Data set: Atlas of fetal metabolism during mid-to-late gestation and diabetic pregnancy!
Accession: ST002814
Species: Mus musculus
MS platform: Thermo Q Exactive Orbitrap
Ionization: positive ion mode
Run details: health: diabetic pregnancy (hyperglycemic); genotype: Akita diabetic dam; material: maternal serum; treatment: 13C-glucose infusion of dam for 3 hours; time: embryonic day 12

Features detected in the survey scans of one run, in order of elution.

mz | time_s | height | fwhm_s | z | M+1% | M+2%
369.086 | 663 | 2.0e4 | 21 | - | - | -
133.076 | 663 | 1.9e4 | 17 | - | - | -
253.055 | 663 | 1.8e4 | 21 | - | - | -
337.060 | 663 | 1.3e4 | 69 | - | - | -
133.089 | 663 | 1.1e4 | 23 | - | - | -
385.144 | 663 | 1.0e4 | 13 | - | - | -
211.074 | 663 | 7.7e3 | 17 | - | - | -
391.068 | 663 | 7.6e3 | 14 | - | - | -
119.081 | 663 | 6.9e3 | 17 | - | - | -
133.080 | 666 | 7.0e4 | 20 | 1 | 9 | -
177.060 | 666 | 6.6e4 | 20 | - | - | -
217.053 | 666 | 1.3e4 | 17 | - | - | -
266.159 | 666 | 8.5e3 | 24 | - | - | -
315.067 | 666 | 8.0e3 | 49 | - | - | -
138.052 | 666 | 7.5e3 | 21 | - | - | -
185.089 | 666 | 6.9e3 | 17 | - | - | -
297.019 | 666 | 6.2e3 | 14 | - | - | -
274.953 | 666 | 5.9e3 | 21 | - | - | -
235.117 | 666 | 4.5e3 | 49 | - | - | -
334.974 | 670 | 1.6e4 | 44 | - | - | -
356.955 | 670 | 9.0e3 | 49 | - | - | -
258.979 | 673 | 1.9e4 | 66 | - | - | -
353.025 | 673 | 8.4e3 | 49 | - | - | -
189.134 | 677 | 1.3e5 | 28 | 1 | 8 | -
171.172 | 677 | 6.3e3 | 49 | - | - | -
218.149 | 677 | 5.7e3 | 17 | - | - | -
523.996 | 677 | 5.1e3 | 14 | - | - | -
215.157 | 677 | 3.9e3 | 46 | - | - | -
161.150 | 680 | 2.5e4 | 32 | - | - | -
161.073 | 680 | 2.3e4 | 32 | - | - | -
161.120 | 680 | 1.3e4 | 18 | - | - | -
185.153 | 680 | 4.9e3 | 49 | - | - | -
205.092 | 684 | 5.1e4 | 25 | - | - | -
281.086 | 684 | 2.8e4 | 25 | - | - | -
144.102 | 684 | 1.9e4 | 141 | - | - | -
375.136 | 684 | 1.5e4 | 25 | 1 | 29 | -
205.118 | 684 | 9.9e3 | 32 | - | - | -
199.084 | 684 | 9.0e3 | 21 | - | - | -
359.063 | 684 | 6.6e3 | 14 | - | - | -
189.122 | 684 | 4.4e3 | 53 | - | - | -
397.118 | 684 | 4.4e3 | 18 | - | - | -
188.139 | 684 | 4.4e3 | 14 | - | - | -
216.159 | 684 | 3.6e3 | 32 | - | - | -
183.110 | 687 | 1.5e5 | 25 | 1 | 8 | -
161.105 | 687 | 3.0e4 | 18 | - | - | -
161.075 | 687 | 2.7e4 | 14 | - | - | -
372.215 | 687 | 2.5e4 | 25 | - | - | -
162.125 | 687 | 2.1e4 | 25 | - | - | -
161.121 | 687 | 1.9e4 | 18 | - | - | -
161.134 | 687 | 1.3e4 | 25 | - | - | -
303.068 | 687 | 1.3e4 | 25 | - | - | -
245.084 | 687 | 8.9e3 | 21 | - | - | -
161.101 | 687 | 6.3e3 | 18 | - | - | -
221.066 | 687 | 5.7e3 | 18 | - | - | -
116.107 | 687 | 5.3e3 | 42 | - | - | -
262.143 | 687 | 4.5e3 | 42 | - | - | -
161.183 | 691 | 2.5e4 | 21 | - | - | -
250.037 | 694 | 2.4e4 | 25 | - | - | -
272.019 | 694 | 7.0e3 | 18 | - | - | -
255.231 | 694 | 3.1e3 | 25 | - | - | -
331.172 | 694 | 3.1e3 | 32 | - | - | -
142.948 | 698 | 1.3e5 | 46 | - | - | -
164.930 | 698 | 5.1e4 | 42 | - | - | -
177.102 | 698 | 3.7e4 | 46 | - | - | -
160.075 | 698 | 3.3e4 | 46 | - | - | -
261.120 | 698 | 1.8e4 | 53 | - | - | -
240.924 | 698 | 1.3e4 | 42 | - | - | -
197.016 | 698 | 1.2e4 | 49 | - | - | -
354.035 | 698 | 1.1e4 | 49 | - | - | -
262.906 | 698 | 1.1e4 | 42 | - | - | -
242.906 | 698 | 9.9e3 | 35 | - | - | -
300.891 | 698 | 8.3e3 | 39 | - | - | -
186.911 | 698 | 7.4e3 | 35 | - | - | -
324.898 | 698 | 6.5e3 | 32 | - | - | -
280.934 | 698 | 6.4e3 | 35 | - | - | -
212.115 | 698 | 5.5e3 | 18 | - | - | -
236.898 | 698 | 5.5e3 | 35 | - | - | -
378.900 | 698 | 4.2e3 | 21 | - | - | -
171.120 | 698 | 4.1e3 | 42 | - | - | -
404.863 | 698 | 3.9e3 | 14 | - | - | -
296.050 | 698 | 3.6e3 | 21 | - | - | -
128.953 | 702 | 5.7e4 | 46 | - | - | -
220.925 | 702 | 3.6e4 | 42 | - | - | -
144.927 | 702 | 3.1e4 | 42 | - | - | -
168.946 | 702 | 1.9e4 | 39 | - | - | -
256.058 | 702 | 1.9e4 | 42 | - | - | -
158.922 | 702 | 1.7e4 | 49 | - | - | -
391.959 | 702 | 1.3e4 | 39 | - | - | -
297.960 | 702 | 1.2e4 | 35 | - | - | -
375.937 | 702 | 1.1e4 | 32 | - | - | -
180.903 | 702 | 1.0e4 | 42 | - | - | -
380.893 | 702 | 8.6e3 | 42 | - | - | -
402.874 | 702 | 8.0e3 | 29 | - | - | -
166.974 | 702 | 6.7e3 | 35 | - | - | -
184.919 | 702 | 6.5e3 | 35 | - | - | -
351.936 | 702 | 6.3e3 | 32 | - | - | -
246.921 | 702 | 6.1e3 | 25 | - | - | -
160.108 | 702 | 5.9e3 | 22 | - | - | -
203.150 | 702 | 5.6e3 | 18 | - | - | -
140.959 | 702 | 5.0e3 | 28 | - | - | -
